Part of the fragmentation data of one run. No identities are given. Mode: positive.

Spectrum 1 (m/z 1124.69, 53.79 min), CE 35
MZ <- c(995.66, 1038.69, 1065.77, 1066.64, 1096.69, 1105.97, 1106.66)
rel <- c(0.06, 0.04, 0.37, 1.00, 0.03, 0.09, 0.23)

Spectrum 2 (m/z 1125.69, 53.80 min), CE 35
MZ <- c(995.70, 996.63, 1038.75, 1066.64, 1067.62, 1097.69, 1106.66, 1107.71)
rel <- c(0.07, 0.07, 0.04, 0.98, 1.00, 0.05, 0.23, 0.27)

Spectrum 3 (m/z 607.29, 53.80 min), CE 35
MZ <- c(395.34, 547.28, 548.34, 575.31)
rel <- c(0.10, 1.00, 0.20, 0.06)

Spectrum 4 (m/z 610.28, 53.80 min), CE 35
MZ <- c(195.13, 365.20, 397.28, 398.24, 436.22, 448.24, 449.22, 549.31, 577.30, 578.34)
rel <- c(0.15, 0.11, 0.92, 0.37, 0.14, 1.00, 0.42, 0.13, 0.21, 0.12)

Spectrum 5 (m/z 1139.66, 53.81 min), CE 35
MZ <- c(1010.64, 1081.61, 1121.64)
rel <- c(0.04, 1.00, 0.37)

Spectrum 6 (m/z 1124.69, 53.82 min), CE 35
MZ <- c(994.56, 995.58, 1038.68, 1065.68, 1066.67, 1096.60, 1105.72, 1106.69)
rel <- c(0.05, 0.06, 0.04, 0.60, 1.00, 0.04, 0.15, 0.26)

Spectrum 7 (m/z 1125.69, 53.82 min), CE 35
MZ <- c(995.61, 996.66, 1038.71, 1066.61, 1067.63, 1096.66, 1106.63, 1107.63)
rel <- c(0.07, 0.04, 0.03, 1.00, 0.70, 0.03, 0.22, 0.18)

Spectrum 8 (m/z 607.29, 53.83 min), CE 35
MZ <- c(395.26, 547.30, 548.27, 575.38)
rel <- c(0.09, 1.00, 0.18, 0.06)

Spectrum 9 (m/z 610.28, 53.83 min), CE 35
MZ <- c(195.12, 365.22, 368.16, 397.22, 398.23, 436.20, 448.22, 449.20, 549.36, 577.27)
rel <- c(0.15, 0.12, 0.11, 0.88, 0.28, 0.12, 1.00, 0.24, 0.10, 0.20)

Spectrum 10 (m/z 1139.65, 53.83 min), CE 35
MZ <- c(1010.57, 1053.53, 1081.57, 1111.70, 1121.56)
rel <- c(0.04, 0.03, 1.00, 0.03, 0.41)

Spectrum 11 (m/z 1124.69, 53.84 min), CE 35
MZ <- c(994.55, 995.68, 1037.64, 1038.66, 1065.65, 1066.61, 1095.67, 1096.70, 1105.70, 1106.65)
rel <- c(0.06, 0.06, 0.03, 0.04, 0.93, 1.00, 0.03, 0.04, 0.21, 0.21)

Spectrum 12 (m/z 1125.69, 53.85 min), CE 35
MZ <- c(995.64, 996.61, 1039.64, 1066.61, 1067.62, 1096.66, 1097.65, 1106.62, 1107.66)
rel <- c(0.07, 0.07, 0.03, 1.00, 0.87, 0.03, 0.04, 0.21, 0.23)

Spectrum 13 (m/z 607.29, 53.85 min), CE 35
MZ <- c(395.26, 547.28, 548.34, 575.23, 579.38)
rel <- c(0.12, 1.00, 0.18, 0.06, 0.03)

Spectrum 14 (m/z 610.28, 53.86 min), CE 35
MZ <- c(195.09, 365.20, 368.16, 397.21, 398.24, 436.11, 448.20, 449.22, 549.27, 577.28)
rel <- c(0.13, 0.11, 0.11, 0.90, 0.25, 0.13, 1.00, 0.23, 0.11, 0.20)

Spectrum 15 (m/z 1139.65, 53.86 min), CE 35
MZ <- c(1010.53, 1081.56, 1121.61)
rel <- c(0.05, 1.00, 0.37)

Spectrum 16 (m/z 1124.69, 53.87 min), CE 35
MZ <- c(994.53, 995.63, 1038.66, 1065.70, 1066.66, 1096.63, 1105.67, 1106.67)
rel <- c(0.04, 0.08, 0.04, 0.56, 1.00, 0.04, 0.11, 0.25)

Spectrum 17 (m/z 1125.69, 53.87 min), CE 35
MZ <- c(995.67, 996.61, 1038.78, 1039.70, 1066.61, 1067.63, 1096.63, 1097.77, 1106.66, 1107.68)
rel <- c(0.06, 0.05, 0.04, 0.03, 1.00, 0.88, 0.03, 0.03, 0.21, 0.25)

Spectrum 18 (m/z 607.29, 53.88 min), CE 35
MZ <- c(395.31, 547.33, 548.33, 575.26)
rel <- c(0.13, 1.00, 0.15, 0.07)

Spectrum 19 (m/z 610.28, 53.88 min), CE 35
MZ <- c(195.09, 365.29, 368.22, 397.25, 398.25, 436.25, 448.29, 449.25, 577.28, 578.31)
rel <- c(0.13, 0.11, 0.10, 0.91, 0.23, 0.11, 1.00, 0.21, 0.21, 0.08)

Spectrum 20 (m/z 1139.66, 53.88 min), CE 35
MZ <- c(1010.51, 1081.58, 1121.59)
rel <- c(0.04, 1.00, 0.37)

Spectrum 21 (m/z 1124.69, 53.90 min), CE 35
MZ <- c(994.72, 995.64, 1038.61, 1065.72, 1066.64, 1105.75, 1106.68)
rel <- c(0.03, 0.07, 0.04, 0.36, 1.00, 0.08, 0.25)

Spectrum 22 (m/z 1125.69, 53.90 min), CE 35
MZ <- c(995.61, 996.77, 1039.62, 1066.58, 1067.64, 1097.66, 1106.69, 1107.74)
rel <- c(0.06, 0.06, 0.04, 0.80, 1.00, 0.04, 0.18, 0.24)

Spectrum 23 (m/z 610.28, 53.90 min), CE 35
MZ <- c(195.07, 365.22, 368.11, 397.24, 398.26, 436.18, 448.23, 449.21, 577.29, 578.39)
rel <- c(0.14, 0.13, 0.11, 0.96, 0.28, 0.15, 1.00, 0.26, 0.23, 0.10)

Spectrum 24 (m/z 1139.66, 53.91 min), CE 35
MZ <- c(1010.46, 1053.63, 1081.57, 1121.00, 1121.61)
rel <- c(0.04, 0.03, 1.00, 0.03, 0.35)

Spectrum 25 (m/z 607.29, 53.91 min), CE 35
MZ <- c(395.20, 547.26, 548.31, 575.35)
rel <- c(0.12, 1.00, 0.18, 0.07)

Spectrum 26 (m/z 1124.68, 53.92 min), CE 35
MZ <- c(994.57, 995.56, 1038.64, 1065.63, 1066.61, 1096.63, 1105.65, 1106.62)
rel <- c(0.05, 0.07, 0.03, 0.58, 1.00, 0.04, 0.14, 0.25)

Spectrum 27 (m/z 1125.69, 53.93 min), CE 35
MZ <- c(995.80, 996.64, 1039.54, 1066.63, 1067.62, 1096.67, 1097.73, 1106.67, 1107.69)
rel <- c(0.05, 0.06, 0.05, 0.95, 1.00, 0.03, 0.04, 0.20, 0.28)

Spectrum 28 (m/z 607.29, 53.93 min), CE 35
MZ <- c(395.21, 547.28, 548.36, 575.32)
rel <- c(0.11, 1.00, 0.20, 0.06)

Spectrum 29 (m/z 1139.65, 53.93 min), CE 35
MZ <- c(1010.68, 1053.53, 1081.56, 1121.58)
rel <- c(0.04, 0.03, 1.00, 0.41)

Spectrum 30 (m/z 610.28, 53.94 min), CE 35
MZ <- c(195.09, 365.23, 368.16, 397.23, 398.26, 436.15, 448.21, 449.23, 577.27, 578.31)
rel <- c(0.13, 0.11, 0.10, 0.95, 0.25, 0.15, 1.00, 0.26, 0.22, 0.08)

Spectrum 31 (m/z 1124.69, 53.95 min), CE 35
MZ <- c(994.59, 995.65, 1038.59, 1065.67, 1066.65, 1095.62, 1096.75, 1105.68, 1106.66)
rel <- c(0.08, 0.08, 0.04, 0.87, 1.00, 0.04, 0.04, 0.20, 0.27)

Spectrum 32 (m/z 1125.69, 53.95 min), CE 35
MZ <- c(995.73, 996.62, 1039.66, 1066.06, 1066.72, 1067.65, 1096.66, 1097.65, 1106.69, 1107.67)
rel <- c(0.07, 0.06, 0.04, 0.20, 0.93, 1.00, 0.04, 0.05, 0.25, 0.28)

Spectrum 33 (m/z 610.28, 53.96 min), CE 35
MZ <- c(195.10, 365.27, 368.19, 397.27, 398.31, 436.20, 448.20, 449.22, 577.25, 578.29)
rel <- c(0.14, 0.11, 0.12, 1.00, 0.26, 0.13, 0.98, 0.27, 0.22, 0.10)

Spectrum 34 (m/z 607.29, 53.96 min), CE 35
MZ <- c(395.18, 547.28, 548.32, 575.28)
rel <- c(0.12, 1.00, 0.19, 0.06)

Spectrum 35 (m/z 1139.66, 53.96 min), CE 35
MZ <- c(1010.54, 1081.55, 1121.57)
rel <- c(0.04, 1.00, 0.39)

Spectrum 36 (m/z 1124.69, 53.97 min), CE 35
MZ <- c(994.58, 995.63, 1038.73, 1065.64, 1066.64, 1096.75, 1105.70, 1106.67)
rel <- c(0.05, 0.06, 0.04, 0.61, 1.00, 0.03, 0.14, 0.23)

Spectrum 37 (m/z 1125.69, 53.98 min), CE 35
MZ <- c(995.49, 996.63, 1038.67, 1065.82, 1066.64, 1067.62, 1096.64, 1106.62, 1107.66)
rel <- c(0.08, 0.04, 0.04, 0.10, 1.00, 0.64, 0.03, 0.25, 0.17)

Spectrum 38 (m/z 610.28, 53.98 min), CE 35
MZ <- c(195.07, 365.22, 368.20, 397.24, 398.37, 436.07, 448.19, 449.21, 577.29, 578.28)
rel <- c(0.15, 0.12, 0.11, 0.94, 0.23, 0.13, 1.00, 0.23, 0.24, 0.09)

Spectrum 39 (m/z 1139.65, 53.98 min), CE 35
MZ <- c(1010.57, 1081.57, 1121.56)
rel <- c(0.04, 1.00, 0.38)

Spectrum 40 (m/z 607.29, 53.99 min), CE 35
MZ <- c(395.21, 547.29, 548.28, 575.26)
rel <- c(0.14, 1.00, 0.19, 0.08)

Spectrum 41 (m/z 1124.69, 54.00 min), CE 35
MZ <- c(994.62, 995.71, 1037.72, 1038.62, 1065.61, 1066.62, 1095.63, 1096.74, 1105.66, 1106.65)
rel <- c(0.09, 0.07, 0.03, 0.04, 1.00, 0.99, 0.04, 0.04, 0.22, 0.25)

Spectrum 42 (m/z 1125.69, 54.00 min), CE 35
MZ <- c(995.61, 996.59, 1039.60, 1065.84, 1066.62, 1067.62, 1096.63, 1097.70, 1106.62, 1107.64)
rel <- c(0.06, 0.05, 0.04, 0.10, 1.00, 0.83, 0.04, 0.03, 0.26, 0.24)

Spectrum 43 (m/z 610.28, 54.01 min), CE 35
MZ <- c(195.17, 365.26, 368.16, 397.23, 398.20, 436.20, 448.22, 449.20, 577.29, 578.30)
rel <- c(0.15, 0.12, 0.12, 0.96, 0.27, 0.14, 1.00, 0.26, 0.21, 0.09)

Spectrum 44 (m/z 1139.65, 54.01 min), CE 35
MZ <- c(1010.51, 1081.56, 1121.60)
rel <- c(0.04, 1.00, 0.39)

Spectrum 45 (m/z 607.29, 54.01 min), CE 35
MZ <- c(395.22, 547.30, 548.36, 575.26)
rel <- c(0.16, 1.00, 0.20, 0.06)

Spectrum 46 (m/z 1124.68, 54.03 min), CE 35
MZ <- c(994.57, 995.60, 1037.70, 1065.64, 1066.61, 1105.66, 1106.66)
rel <- c(0.06, 0.06, 0.04, 0.88, 1.00, 0.21, 0.25)

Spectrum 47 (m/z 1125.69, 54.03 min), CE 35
MZ <- c(995.64, 996.71, 1039.65, 1066.62, 1067.64, 1097.71, 1106.60, 1107.77)
rel <- c(0.04, 0.07, 0.04, 0.50, 1.00, 0.04, 0.10, 0.27)

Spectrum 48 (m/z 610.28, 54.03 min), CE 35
MZ <- c(195.11, 365.26, 368.11, 397.21, 398.18, 436.16, 448.21, 449.22, 577.28, 578.29)
rel <- c(0.15, 0.12, 0.11, 0.97, 0.23, 0.15, 1.00, 0.24, 0.22, 0.08)

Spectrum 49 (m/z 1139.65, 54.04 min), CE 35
MZ <- c(1010.68, 1053.61, 1081.57, 1121.62)
rel <- c(0.04, 0.03, 1.00, 0.36)

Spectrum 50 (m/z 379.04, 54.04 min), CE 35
MZ <- c(310.08, 310.98)
rel <- c(0.42, 1.00)

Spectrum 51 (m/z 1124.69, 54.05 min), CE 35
MZ <- c(994.55, 995.62, 1038.78, 1065.64, 1066.63, 1096.61, 1105.64, 1106.70)
rel <- c(0.03, 0.06, 0.04, 0.46, 1.00, 0.04, 0.10, 0.25)

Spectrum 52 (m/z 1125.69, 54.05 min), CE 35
MZ <- c(995.60, 996.59, 1038.66, 1065.96, 1066.68, 1067.62, 1096.61, 1106.60, 1107.61)
rel <- c(0.08, 0.05, 0.04, 0.13, 1.00, 0.71, 0.04, 0.24, 0.22)

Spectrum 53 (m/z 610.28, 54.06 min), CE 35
MZ <- c(195.18, 365.22, 368.20, 397.23, 398.28, 436.13, 448.18, 449.27, 577.31, 578.26)
rel <- c(0.15, 0.11, 0.10, 0.94, 0.25, 0.15, 1.00, 0.25, 0.23, 0.07)

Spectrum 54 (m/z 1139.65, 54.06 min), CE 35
MZ <- c(1010.64, 1081.53, 1111.60, 1121.57)
rel <- c(0.04, 1.00, 0.03, 0.40)

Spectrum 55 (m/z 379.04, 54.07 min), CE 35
MZ <- c(310.01, 310.98)
rel <- c(0.31, 1.00)

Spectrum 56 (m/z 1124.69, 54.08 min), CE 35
MZ <- c(994.58, 995.66, 1038.67, 1065.68, 1066.62, 1095.62, 1096.66, 1105.67, 1106.65)
rel <- c(0.07, 0.07, 0.04, 0.88, 1.00, 0.03, 0.04, 0.19, 0.24)

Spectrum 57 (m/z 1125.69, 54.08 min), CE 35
MZ <- c(995.64, 996.65, 1039.59, 1065.78, 1066.65, 1067.61, 1097.79, 1106.64, 1107.67)
rel <- c(0.04, 0.06, 0.04, 0.06, 0.59, 1.00, 0.04, 0.14, 0.25)

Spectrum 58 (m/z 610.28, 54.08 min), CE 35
MZ <- c(195.10, 365.27, 368.22, 397.28, 398.26, 436.20, 448.22, 449.26, 577.24, 578.25)
rel <- c(0.13, 0.11, 0.10, 0.92, 0.25, 0.14, 1.00, 0.27, 0.22, 0.09)

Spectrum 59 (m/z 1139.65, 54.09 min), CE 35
MZ <- c(1010.64, 1081.53, 1111.45, 1121.59)
rel <- c(0.04, 1.00, 0.03, 0.38)

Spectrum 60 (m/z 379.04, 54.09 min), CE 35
MZ <- c(310.00, 310.95)
rel <- c(0.33, 1.00)

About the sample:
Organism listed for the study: Brassica oleracea var. capitata
Instrument: LTQ-FT (Thermo Fisher Scientific)
This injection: cultivar: YR Seisyun; treatment: 0t compost; organism: Brassica oleracea var. capitata; tissue: leaf
Dataset: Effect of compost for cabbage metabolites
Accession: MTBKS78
